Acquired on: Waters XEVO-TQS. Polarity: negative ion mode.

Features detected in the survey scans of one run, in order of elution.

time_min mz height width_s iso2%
9.07 296.531 9.9e6 24 -
9.11 691.507 1.4e7 35 -
9.11 691.635 1.2e7 31 -
9.11 691.187 1.2e7 31 -
9.11 691.315 1.1e7 33 -
9.11 226.990 9.2e6 31 -
9.11 322.784 8.5e6 18 -
9.11 692.211 8.4e6 31 -
9.11 692.468 8.3e6 20 -
9.14 691.699 1.2e7 31 -
9.14 691.827 9.8e6 27 -
9.14 691.955 9.7e6 22 -
9.14 691.763 9.7e6 27 -
9.14 645.156 9.1e6 14 -
9.14 645.604 8.8e6 16 -
9.18 691.379 1.4e7 35 -
9.18 691.571 1.3e7 33 -
9.18 692.339 1.1e7 16 -
9.18 692.083 1.1e7 20 -
9.18 691.059 1.1e7 35 -
9.21 137.272 6.4e6 20 -
9.24 223.980 1.4e7 8 -
9.24 221.675 1.3e7 10 -
9.24 253.692 1.3e7 16 -
9.24 221.611 1.3e7 8 -
9.24 221.931 1.3e7 12 -
9.24 221.547 1.2e7 8 -
9.24 221.995 1.2e7 10 -
9.24 223.404 1.2e7 10 -
9.24 221.867 1.1e7 12 -
9.24 263.042 1.1e7 6 -
9.24 224.236 1.0e7 8 -
9.24 156.356 8.9e6 39 -
9.28 254.013 1.4e7 14 -
9.28 253.757 1.3e7 16 -
9.28 257.791 1.3e7 20 -
9.28 253.885 1.3e7 16 -
9.28 226.734 1.2e7 43 -
9.31 257.727 1.4e7 20 -
9.31 253.949 1.3e7 16 -
